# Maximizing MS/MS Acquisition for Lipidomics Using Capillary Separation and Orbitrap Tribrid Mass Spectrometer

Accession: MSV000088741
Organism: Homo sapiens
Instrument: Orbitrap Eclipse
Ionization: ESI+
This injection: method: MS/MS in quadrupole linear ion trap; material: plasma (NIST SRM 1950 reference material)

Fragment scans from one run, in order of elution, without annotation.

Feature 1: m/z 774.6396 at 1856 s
(71.084,2)  (86.036,20)  (124.977,2)  (146.929,39)
(183.775,4)  (184.123,100)  (185.015,18)  (186.108,3)
(314.347,20)  (315.302,40)  (426.911,4)  (474.324,3)
(511.005,7)  (514.812,3)  (542.896,2)  (570.581,34)
(592.125,3)  (592.625,75)  (605.908,3)  (651.513,5)
(715.978,3)  (716.615,48)

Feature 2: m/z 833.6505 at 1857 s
(86.060,12)  (146.940,12)  (184.069,49)  (185.137,10)
(282.253,2)  (628.670,6)  (649.485,6)  (650.208,3)
(650.702,100)  (653.679,7)  (774.622,42)  (775.109,3)

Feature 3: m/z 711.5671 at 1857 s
(68.920,2)  (80.927,3)  (225.150,3)  (254.315,3)
(264.258,13)  (265.158,12)  (272.328,6)  (315.289,3)
(355.165,2)  (422.968,2)  (528.419,6)  (570.645,100)
(571.296,4)  (613.767,3)  (652.487,2)

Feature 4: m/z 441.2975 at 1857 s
(56.949,4)  (69.011,5)  (71.012,5)  (81.046,5)
(83.072,3)  (95.104,6)  (97.106,4)  (99.049,100)
(101.029,3)  (123.146,4)  (135.077,4)  (152.966,5)
(159.014,17)  (181.079,6)  (199.141,6)  (265.205,6)
(315.181,5)  (329.132,3)  (341.267,3)  (352.074,48)
(381.276,15)  (385.114,10)

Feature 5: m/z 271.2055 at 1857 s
(54.990,38)  (56.903,48)  (69.057,27)  (71.004,28)
(88.059,57)  (95.059,31)  (99.106,17)  (135.131,16)
(142.000,100)  (144.895,17)  (146.947,30)  (155.082,21)
(161.027,22)  (165.014,17)  (173.113,15)  (189.096,21)
(196.995,25)  (201.252,22)  (211.105,20)  (215.138,25)
(229.167,44)  (253.047,20)

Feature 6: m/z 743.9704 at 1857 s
(86.086,4)  (108.969,3)  (184.080,80)  (184.937,12)
(286.243,100)  (286.788,3)  (413.691,3)  (414.505,4)
(414.930,5)  (428.992,3)  (429.829,4)  (456.762,4)
(485.816,4)  (498.965,7)  (512.962,5)  (513.672,7)
(514.053,4)  (540.848,11)  (580.944,3)  (604.478,4)
(622.389,3)  (622.836,12)

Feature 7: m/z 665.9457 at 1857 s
(339.266,64)  (340.336,25)  (402.892,42)  (414.694,32)
(415.736,41)  (429.653,22)  (430.472,55)  (430.989,22)
(456.877,36)  (458.015,62)  (472.003,22)  (472.884,42)
(486.898,28)  (499.806,91)  (513.835,56)  (514.480,77)
(514.835,50)  (515.170,23)  (541.878,100)  (623.680,35)
(624.065,60)  (630.563,32)

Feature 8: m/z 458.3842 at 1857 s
(56.998,19)  (70.985,12)  (88.027,25)  (109.080,30)
(112.875,11)  (125.038,15)  (139.167,13)  (153.062,36)
(165.103,18)  (181.144,75)  (185.056,21)  (199.177,18)
(203.052,83)  (297.830,10)  (308.157,100)  (315.339,25)
(347.836,10)  (386.018,16)  (398.382,11)  (402.230,14)
(440.064,17)  (441.488,12)

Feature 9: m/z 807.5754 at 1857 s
(86.058,6)  (146.961,4)  (184.033,100)  (185.042,15)
(602.589,3)  (624.572,18)  (748.562,9)

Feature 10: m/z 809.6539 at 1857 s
(85.990,12)  (146.980,11)  (184.100,100)  (185.052,14)
(604.610,5)  (626.668,96)  (750.644,63)

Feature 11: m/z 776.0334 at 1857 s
(183.998,94)  (184.923,15)  (315.364,53)  (384.919,36)
(399.896,20)  (426.767,46)  (441.754,37)  (467.916,14)
(468.913,66)  (483.968,16)  (510.019,15)  (510.911,100)
(514.939,42)  (526.924,25)  (542.865,30)  (552.942,24)
(578.970,48)  (591.816,22)  (606.194,27)  (652.484,21)
(652.821,26)  (715.991,45)

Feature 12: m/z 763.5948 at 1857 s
(85.987,3)  (184.074,100)  (185.028,37)  (186.071,20)
(187.075,3)  (286.353,6)

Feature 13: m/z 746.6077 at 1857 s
(85.969,3)  (146.959,3)  (184.049,100)  (185.111,16)
(606.690,2)  (623.434,7)

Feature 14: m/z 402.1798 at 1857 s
(73.020,12)  (91.063,7)  (99.037,100)  (100.021,32)
(129.012,11)  (149.018,15)  (149.920,10)  (166.950,9)
(171.093,22)  (185.162,9)  (221.037,28)  (222.133,44)
(225.025,67)  (225.959,78)  (226.907,14)  (228.145,8)
(239.123,34)  (240.059,51)  (295.198,14)  (296.153,66)
(300.042,22)  (314.087,24)

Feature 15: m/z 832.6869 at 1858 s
(86.101,11)  (146.911,12)  (184.059,45)  (185.133,3)
(628.615,6)  (649.614,7)  (650.579,100)  (653.641,3)
(774.562,39)  (775.237,2)

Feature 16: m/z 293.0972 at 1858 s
(54.901,4)  (57.016,16)  (58.927,9)  (69.031,6)
(71.051,7)  (81.063,7)  (83.004,6)  (95.089,10)
(101.067,61)  (111.149,6)  (123.037,100)  (125.127,5)
(135.097,8)  (148.988,29)  (177.134,8)  (179.095,4)
(181.061,6)  (196.984,11)  (209.067,10)  (233.012,6)
(237.084,8)  (275.342,5)

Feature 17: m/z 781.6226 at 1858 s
(86.122,19)  (146.945,40)  (147.952,3)  (184.021,100)
(185.051,15)  (575.577,4)  (576.605,24)  (597.540,12)
(598.560,95)  (721.570,4)  (722.605,54)

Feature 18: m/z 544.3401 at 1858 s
(70.953,6)  (86.029,3)  (102.079,4)  (118.115,5)
(143.031,2)  (183.980,100)  (202.144,6)  (271.334,2)
(275.090,3)  (353.334,3)  (355.139,9)  (383.396,5)
(394.233,3)  (423.892,4)  (484.127,2)  (485.010,11)
(485.370,6)  (509.418,4)  (526.131,8)  (526.436,8)
(527.472,3)  (529.580,3)

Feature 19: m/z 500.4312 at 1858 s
(55.917,3)  (58.994,7)  (73.994,100)  (95.066,3)
(102.129,7)  (110.969,4)  (120.940,3)  (123.013,2)
(165.111,2)  (169.053,3)  (203.080,15)  (306.372,3)
(332.164,2)  (402.759,3)  (429.343,7)  (432.866,2)
(444.004,7)  (444.379,5)  (485.198,2)

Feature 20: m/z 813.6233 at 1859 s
(183.914,100)

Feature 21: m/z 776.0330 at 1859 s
(146.843,32)  (184.010,95)  (385.826,26)  (427.815,50)
(442.757,19)  (468.924,20)  (469.927,27)  (484.888,31)
(511.037,28)  (511.919,100)  (515.916,38)  (516.764,22)
(543.913,43)  (552.961,17)  (565.843,24)  (579.896,72)
(592.959,23)  (593.592,16)  (607.061,47)  (652.616,28)
(716.978,63)  (760.421,43)

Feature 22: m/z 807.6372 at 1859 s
(86.061,6)  (146.941,4)  (184.089,100)  (185.007,15)
(602.517,2)  (624.584,17)  (748.537,10)

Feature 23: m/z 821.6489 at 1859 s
(86.074,12)  (125.032,3)  (146.904,4)  (184.029,100)
(184.966,12)  (638.671,57)  (639.404,2)  (762.588,39)
(763.263,2)

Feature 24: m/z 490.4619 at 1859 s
(56.970,10)  (73.962,3)  (81.094,5)  (83.072,3)
(85.060,4)  (95.070,27)  (99.037,16)  (100.023,8)
(105.048,4)  (109.128,5)  (111.075,4)  (122.979,5)
(151.072,4)  (167.160,3)  (202.183,3)  (207.148,12)
(267.293,8)  (361.377,100)  (378.200,3)  (410.187,3)
(417.347,18)  (455.270,3)

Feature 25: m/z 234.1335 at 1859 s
(56.980,98)  (81.031,4)  (95.036,9)  (101.061,6)
(105.033,2)  (107.069,3)  (109.051,4)  (119.062,4)
(121.147,3)  (123.079,8)  (133.082,3)  (135.031,3)
(150.967,3)  (161.083,4)  (163.115,2)  (165.063,2)
(177.197,3)  (179.071,100)  (189.149,2)  (193.133,4)
(217.079,5)  (217.975,4)

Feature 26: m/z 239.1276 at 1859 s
(55.016,10)  (58.938,11)  (69.053,14)  (70.994,10)
(72.962,41)  (81.064,19)  (83.078,13)  (85.096,21)
(88.953,37)  (91.068,80)  (95.007,30)  (97.124,17)
(105.096,47)  (111.084,9)  (123.106,28)  (133.104,25)
(148.992,11)  (163.007,15)  (165.144,13)  (179.159,11)
(183.144,9)  (221.019,100)

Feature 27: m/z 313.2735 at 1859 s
(54.900,46)  (56.939,12)  (69.013,2)  (70.981,4)
(81.031,31)  (83.092,3)  (85.016,4)  (91.002,100)
(92.104,61)  (95.068,3)  (97.077,2)  (99.088,8)
(148.963,40)  (149.955,30)  (153.069,2)  (224.054,3)
(225.082,56)  (225.979,4)

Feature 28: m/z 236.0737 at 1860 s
(55.966,11)  (56.990,31)  (58.035,12)  (58.999,4)
(76.999,6)  (81.974,3)  (95.036,33)  (102.051,3)
(104.035,15)  (104.964,9)  (106.985,4)  (122.992,3)
(133.076,6)  (135.152,3)  (141.032,48)  (143.182,4)
(170.959,4)  (178.790,3)  (179.104,10)  (179.979,15)
(218.208,4)  (219.040,100)

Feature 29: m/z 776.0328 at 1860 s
(183.994,52)  (359.073,21)  (386.816,42)  (401.835,16)
(428.740,68)  (443.710,27)  (444.016,20)  (470.858,86)
(485.807,16)  (511.858,18)  (512.963,100)  (516.701,42)
(517.072,17)  (517.788,18)  (544.014,18)  (544.908,63)
(554.903,22)  (580.896,94)  (593.811,23)  (607.919,66)
(718.020,50)  (761.274,18)

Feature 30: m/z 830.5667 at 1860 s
(86.092,11)  (124.946,2)  (146.929,10)  (183.776,3)
(184.132,100)  (185.094,7)  (571.604,3)  (626.509,3)
(647.304,3)  (648.519,53)  (649.185,2)  (772.569,21)

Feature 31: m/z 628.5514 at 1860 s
(250.239,10)  (262.226,100)  (264.276,5)  (280.244,17)
(610.667,5)

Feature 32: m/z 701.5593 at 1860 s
(86.086,3)  (89.037,3)  (125.020,4)  (133.146,3)
(150.938,3)  (167.006,4)  (184.094,100)  (185.110,19)
(221.008,3)  (223.010,7)  (224.955,5)  (226.064,3)
(227.121,5)  (228.891,3)  (239.061,7)  (239.985,5)
(240.971,3)  (297.018,6)  (298.924,2)  (339.244,8)
(371.073,4)  (522.505,2)

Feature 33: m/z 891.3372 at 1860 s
(86.039,12)  (146.974,6)  (148.957,5)  (184.183,34)
(244.242,6)  (259.816,8)  (306.025,13)  (314.386,100)
(347.311,5)  (354.978,8)  (507.362,5)  (601.315,7)
(606.372,18)  (607.482,23)  (623.489,27)  (708.531,9)
(747.521,16)  (747.990,7)  (806.754,14)  (832.469,5)
(873.957,7)  (874.280,10)

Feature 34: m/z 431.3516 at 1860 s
(56.986,13)  (70.954,20)  (73.092,13)  (80.977,13)
(85.093,13)  (91.056,11)  (95.111,13)  (123.085,18)
(139.167,12)  (149.046,16)  (151.054,16)  (165.030,30)
(166.112,13)  (167.036,100)  (179.032,17)  (191.069,11)
(207.094,24)  (217.096,11)  (343.051,15)  (359.121,11)
(360.987,69)  (375.285,13)

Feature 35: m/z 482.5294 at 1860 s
(56.923,17)  (68.992,9)  (70.991,20)  (81.095,7)
(83.046,22)  (84.935,12)  (89.042,28)  (95.057,8)
(96.883,14)  (111.029,10)  (125.074,8)  (133.121,17)
(184.047,64)  (283.238,17)  (341.322,9)  (354.031,5)
(356.318,17)  (356.739,24)  (370.850,100)  (399.010,57)
(422.470,7)  (464.385,17)

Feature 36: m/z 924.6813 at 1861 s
(82.961,3)  (86.105,15)  (97.056,6)  (111.079,2)
(146.980,16)  (719.433,2)  (719.825,5)  (741.287,3)
(741.676,68)  (742.214,2)  (865.304,3)  (865.734,100)

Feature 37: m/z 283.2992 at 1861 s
(54.956,11)  (88.064,37)  (142.087,100)

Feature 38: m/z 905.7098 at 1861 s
(183.989,100)  (185.098,26)  (186.148,13)  (187.100,2)
(628.577,2)

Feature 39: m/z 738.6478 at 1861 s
(81.095,2)  (86.030,4)  (146.929,2)  (184.004,100)
(185.031,27)  (186.103,5)  (313.352,5)  (467.398,16)
(551.519,6)  (599.558,13)  (681.625,5)

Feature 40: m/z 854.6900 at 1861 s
(85.994,5)  (104.057,2)  (125.069,3)  (184.034,100)
(185.022,21)  (186.012,7)  (577.520,3)  (671.480,8)
(795.295,2)  (795.598,3)

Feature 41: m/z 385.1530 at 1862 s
(73.004,29)  (91.015,23)  (93.009,12)  (148.957,45)
(162.012,13)  (167.010,21)  (221.150,22)  (223.102,59)
(225.137,78)  (225.814,30)  (226.175,22)  (227.000,100)
(228.742,12)  (239.104,38)  (240.114,27)  (240.955,56)
(296.960,21)  (298.251,15)  (299.143,17)  (300.690,13)
(301.145,36)  (358.848,18)

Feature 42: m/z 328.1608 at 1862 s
(56.962,17)  (61.980,5)  (68.992,7)  (70.995,4)
(72.989,7)  (81.098,6)  (83.059,6)  (85.119,7)
(88.041,5)  (91.030,7)  (98.956,20)  (105.115,4)
(111.110,5)  (123.103,4)  (153.973,4)  (221.175,77)
(225.083,25)  (226.031,5)  (230.080,4)  (233.917,4)
(239.070,100)  (311.125,6)

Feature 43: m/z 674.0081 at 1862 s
(279.286,16)  (314.350,18)  (353.653,40)  (354.003,23)
(368.736,12)  (381.932,17)  (396.480,18)  (397.002,26)
(423.981,67)  (424.745,13)  (425.097,14)  (465.654,41)
(465.998,31)  (481.556,17)  (483.287,16)  (507.924,100)
(522.831,53)  (523.803,13)  (549.588,18)  (549.965,84)
(550.297,51)  (582.031,18)

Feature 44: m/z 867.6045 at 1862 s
(86.086,4)  (146.950,6)  (184.138,37)  (184.865,2)
(185.211,4)  (587.190,2)  (599.449,6)  (626.565,2)
(643.551,39)  (684.831,2)  (699.531,64)  (723.528,7)
(755.553,100)  (782.677,8)  (811.028,2)  (811.623,75)
(867.594,10)

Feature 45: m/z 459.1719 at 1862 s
(56.915,14)  (73.034,26)  (148.893,48)  (149.915,25)
(159.086,100)  (167.010,52)  (167.964,26)  (216.142,16)
(221.150,36)  (222.069,18)  (225.039,48)  (226.068,52)
(239.004,44)  (239.979,51)  (246.124,18)  (282.078,20)
(295.155,16)  (296.072,28)  (299.136,50)  (300.095,39)
(370.087,23)  (383.213,84)

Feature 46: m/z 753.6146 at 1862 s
(86.082,4)  (184.070,100)  (185.070,29)  (186.094,11)
(570.540,7)

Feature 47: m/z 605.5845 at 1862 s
(68.979,4)  (71.038,6)  (81.020,8)  (83.084,6)
(85.121,4)  (95.110,10)  (97.021,5)  (109.106,5)
(121.113,4)  (123.023,3)  (135.087,4)  (137.104,2)
(148.982,2)  (151.140,3)  (225.255,6)  (265.219,3)
(272.260,5)  (299.266,99)  (300.299,2)  (346.400,100)
(570.632,78)  (587.653,12)

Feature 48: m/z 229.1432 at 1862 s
(54.942,10)  (57.046,4)  (67.028,2)  (69.029,14)
(73.029,3)  (82.966,5)  (88.102,12)  (95.041,5)
(97.022,3)  (100.009,100)  (100.907,2)  (104.947,2)
(108.035,6)  (109.041,3)  (114.065,14)  (115.064,9)
(128.932,2)  (142.117,3)  (151.033,9)  (183.133,3)
(211.110,3)

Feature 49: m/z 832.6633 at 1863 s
(86.101,16)  (146.950,16)  (184.004,65)  (185.121,2)
(299.051,5)  (354.989,6)  (627.622,9)  (649.563,100)
(652.642,3)  (773.537,37)

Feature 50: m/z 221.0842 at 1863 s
(55.021,2)  (57.038,7)  (73.043,18)  (75.031,9)
(89.071,3)  (90.998,18)  (92.073,2)  (93.093,9)
(95.025,5)  (98.922,3)  (104.982,3)  (107.058,3)
(109.102,5)  (121.105,4)  (123.027,2)  (135.140,3)
(149.056,100)  (163.021,3)  (176.997,6)  (181.155,4)
(195.076,3)  (208.898,10)

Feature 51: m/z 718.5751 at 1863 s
(83.058,2)  (184.090,100)  (185.099,15)  (467.330,2)
(578.542,6)  (582.983,2)  (617.549,4)

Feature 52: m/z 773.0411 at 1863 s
(149.044,7)  (184.049,100)  (221.045,8)  (222.122,5)
(224.979,16)  (239.032,15)  (240.014,10)  (295.190,6)
(296.011,5)  (298.999,12)  (381.674,6)  (466.035,5)
(480.765,5)  (491.127,4)  (507.850,12)  (511.812,6)
(539.819,7)  (561.865,6)  (576.145,5)  (602.867,5)
(631.780,7)  (649.613,6)

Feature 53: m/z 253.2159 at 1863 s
(56.980,71)  (58.998,14)  (66.983,19)  (69.052,24)
(71.070,23)  (81.095,22)  (83.069,27)  (84.986,14)
(95.091,37)  (97.053,22)  (99.034,100)  (109.104,30)
(123.057,33)  (141.106,66)  (147.159,13)  (165.040,13)
(174.962,15)  (179.184,30)  (192.999,17)  (197.057,79)
(229.086,20)  (235.152,20)

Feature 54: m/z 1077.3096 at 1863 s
(104.104,24)  (222.785,8)  (258.011,14)  (314.359,65)
(358.072,10)  (430.098,11)  (441.793,8)  (449.010,11)
(496.217,9)  (546.959,9)  (631.189,10)  (639.837,9)
(678.399,11)  (726.939,8)  (804.370,8)  (811.470,8)
(811.942,13)  (834.723,8)  (835.209,12)  (836.588,12)
(1060.235,100)  (1060.656,12)

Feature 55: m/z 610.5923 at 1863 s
(69.007,3)  (81.022,4)  (83.070,3)  (95.067,5)
(109.108,3)  (149.083,2)  (184.112,9)  (262.244,100)
(263.320,3)  (264.280,61)  (311.108,10)  (313.249,33)
(337.263,19)  (339.320,12)  (346.390,5)  (354.294,4)
(354.974,6)  (368.385,4)  (543.029,3)  (575.136,3)
(575.556,39)  (592.592,4)

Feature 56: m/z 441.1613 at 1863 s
(56.907,5)  (81.081,4)  (95.115,5)  (99.067,100)
(111.138,4)  (119.162,4)  (123.090,5)  (127.152,4)
(134.984,5)  (158.963,12)  (180.993,4)  (265.154,6)
(315.133,5)  (328.061,3)  (329.004,3)  (341.253,3)
(352.025,36)  (356.878,8)  (370.896,5)  (381.252,17)
(385.234,10)  (398.783,4)

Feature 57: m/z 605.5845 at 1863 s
(67.016,3)  (69.033,7)  (71.016,8)  (81.036,9)
(83.052,10)  (85.072,7)  (95.071,7)  (109.055,11)
(121.102,6)  (123.104,5)  (135.040,6)  (196.069,3)
(299.182,70)  (300.314,66)  (346.318,52)  (347.340,75)
(547.429,3)  (565.005,5)  (571.559,100)  (572.142,9)
(588.531,8)  (588.923,4)

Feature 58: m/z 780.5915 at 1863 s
(86.090,16)  (95.057,2)  (146.970,41)  (184.061,72)
(465.290,5)  (575.550,33)  (597.536,100)  (721.533,49)

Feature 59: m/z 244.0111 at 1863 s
(54.971,96)  (56.949,4)  (57.972,3)  (69.011,3)
(72.994,28)  (80.997,3)  (83.012,100)  (84.928,6)
(100.096,2)  (112.114,5)  (129.973,3)  (141.126,3)
(158.006,4)  (159.994,19)  (180.029,3)  (187.913,4)
(198.084,4)  (213.895,3)  (215.893,5)  (216.206,7)
(226.270,3)  (226.951,2)

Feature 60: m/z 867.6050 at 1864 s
(86.004,4)  (125.014,2)  (184.024,100)  (643.379,3)
(644.419,4)  (700.475,9)  (755.575,3)  (756.504,19)
(812.670,12)

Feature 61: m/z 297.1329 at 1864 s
(54.949,36)  (57.068,30)  (69.025,16)  (71.086,14)
(72.987,28)  (81.052,20)  (83.016,11)  (85.054,12)
(90.985,24)  (93.047,12)  (95.098,9)  (99.060,6)
(111.132,10)  (121.136,7)  (133.100,12)  (135.024,9)
(225.074,41)  (225.954,14)  (226.988,100)  (229.006,10)
(280.925,11)  (282.927,17)

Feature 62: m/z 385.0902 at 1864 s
(72.989,15)  (91.023,16)  (99.010,19)  (102.126,10)
(111.107,3)  (123.041,4)  (149.077,22)  (166.999,19)
(202.087,4)  (221.004,36)  (224.975,100)  (226.991,14)
(239.007,54)  (244.078,3)  (281.095,4)  (285.214,3)
(295.107,15)  (298.830,10)  (299.136,13)  (313.167,5)
(334.990,4)  (356.771,71)

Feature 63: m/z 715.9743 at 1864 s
(384.851,30)  (385.679,56)  (400.687,15)  (426.854,24)
(427.778,80)  (442.118,14)  (442.747,27)  (468.865,16)
(469.861,23)  (470.221,28)  (483.851,15)  (484.943,16)
(510.790,29)  (511.902,100)  (515.828,43)  (522.786,24)
(543.925,31)  (564.798,18)  (565.932,13)  (579.922,59)
(592.908,25)  (607.028,50)
